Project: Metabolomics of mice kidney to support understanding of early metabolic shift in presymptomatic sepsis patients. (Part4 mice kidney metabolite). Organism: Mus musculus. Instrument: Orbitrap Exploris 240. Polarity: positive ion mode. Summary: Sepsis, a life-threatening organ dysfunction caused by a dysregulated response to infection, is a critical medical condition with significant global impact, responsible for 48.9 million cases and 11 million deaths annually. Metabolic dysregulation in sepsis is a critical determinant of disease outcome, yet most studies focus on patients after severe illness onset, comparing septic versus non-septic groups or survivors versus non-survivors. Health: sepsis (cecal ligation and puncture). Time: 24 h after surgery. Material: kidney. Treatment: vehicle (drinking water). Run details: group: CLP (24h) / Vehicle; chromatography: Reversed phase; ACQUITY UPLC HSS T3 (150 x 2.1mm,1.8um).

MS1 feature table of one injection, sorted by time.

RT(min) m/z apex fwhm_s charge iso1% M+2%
9.26 709.135 1.5e6 10 2 47 -
9.26 487.231 1.4e6 4 - - -
9.26 394.280 1.2e6 5 1 22 -
9.26 465.249 1.0e6 3 - - -
9.26 945.377 9.7e5 15 - - -
9.26 945.575 9.1e5 8 - - -
9.26 833.981 8.4e5 4 - - -
9.26 675.415 8.2e5 9 - - -
9.26 747.668 7.9e5 11 - - -
9.26 675.653 7.1e5 9 - - -
9.26 945.710 6.5e5 5 - - -
9.26 203.086 5.7e5 7 - - -
9.26 751.716 5.3e5 5 - - -
9.26 837.624 5.2e5 10 - - -
9.26 833.210 5.0e5 3 - - -
9.26 675.747 4.9e5 11 - - -
9.26 835.276 4.8e5 7 - - -
9.26 710.635 4.7e5 9 - - -
9.26 749.348 4.7e5 15 - - -
9.26 750.505 4.6e5 3 - - -
9.26 837.563 4.5e5 12 - - -
9.26 415.210 4.2e5 5 - - -
9.26 748.877 4.1e5 9 - - -
9.26 385.292 3.9e5 3 - - -
9.26 790.479 3.7e5 7 3 172 -
9.26 323.200 3.2e5 3 - - -
9.27 313.178 2.8e6 4 1 15 -
9.27 709.335 2.5e6 11 - - -
9.27 746.458 2.3e6 11 - - -
9.27 183.174 2.3e6 4 - - -
9.27 202.078 1.9e6 12 - - -
9.27 886.292 1.6e6 9 - - -
9.27 292.248 1.2e6 4 - - -
9.27 709.486 1.2e6 14 - - -
9.27 834.628 1.1e6 6 - - -
9.27 886.541 1.0e6 9 - - -
9.27 886.602 9.7e5 5 - - -
9.27 789.259 9.4e5 5 - - -
9.27 749.559 9.2e5 4 1 39 -
9.27 835.683 8.4e5 3 - - -
9.27 709.585 7.9e5 11 - - -
9.27 363.311 7.6e5 3 - - -
9.27 887.666 7.5e5 4 - - -
9.27 749.611 7.3e5 5 - - -
9.27 834.688 7.1e5 4 - - -
9.27 790.090 6.8e5 5 - - -
9.27 710.284 6.8e5 9 - - -
9.27 886.728 6.8e5 7 - - -
9.27 745.616 5.3e5 8 - - -
9.27 788.538 5.1e5 5 - - -
9.27 95.085 4.6e5 5 - - -
9.27 318.245 4.6e5 3 - - -
9.27 109.101 4.5e5 5 - - -
9.27 837.680 4.4e5 8 - - -
9.27 793.366 4.2e5 8 - - -
9.27 712.182 4.0e5 5 - - -
9.27 945.109 3.8e5 8 - - -
9.27 713.332 3.5e5 5 - - -
9.27 201.185 3.3e5 3 - - -
9.27 889.412 3.1e5 5 - - -
9.28 886.416 1.3e6 6 - - -
9.28 675.510 1.3e6 9 - - -
9.28 746.879 1.3e6 9 - - -
9.28 789.092 8.9e5 14 3 86 -
9.28 886.168 7.7e5 3 - - -
9.28 749.035 6.7e5 4 - - -
9.28 709.034 6.6e5 3 - - -
9.28 945.644 6.1e5 10 - - -
9.28 835.744 5.4e5 7 - - -
9.28 834.747 5.3e5 8 - - -
9.28 836.918 4.9e5 9 - - -
9.28 793.420 4.7e5 8 - - -
9.28 310.238 3.8e5 3 - - -
9.29 709.436 1.4e6 4 - - -
9.29 191.179 9.5e5 3 - - -
9.29 268.227 9.1e5 3 - - -
9.29 835.568 6.4e5 12 - - -
9.29 790.979 6.2e5 7 2 57 -
9.29 710.534 5.7e5 10 - - -
9.29 709.686 4.1e5 7 - - -
9.29 837.503 3.6e5 3 - - -
9.29 676.653 3.6e5 5 - - -
9.29 233.190 3.4e5 3 - - -
9.30 749.506 5.2e5 16 - - -
9.31 790.923 7.3e5 10 - - -
9.31 750.452 5.3e5 6 - - -
9.31 746.248 4.5e5 2 - - -
9.32 373.306 6.0e5 4 - - -
9.32 788.481 3.7e5 10 - - -
9.33 429.319 6.7e5 4 - - -
9.33 531.258 6.3e5 3 - - -
9.36 387.274 5.5e5 8 1 30 -
9.39 788.372 3.4e5 3 - - -
9.41 548.347 1.5e6 4 1 30 -
9.41 344.227 3.2e5 9 - - -
9.42 422.312 1.7e6 5 1 23 -
9.42 405.285 7.3e5 5 1 26 -
9.42 271.190 4.3e5 4 - - -
9.43 293.173 3.2e5 4 - - -
9.44 341.305 1.1e6 10 1 23 -
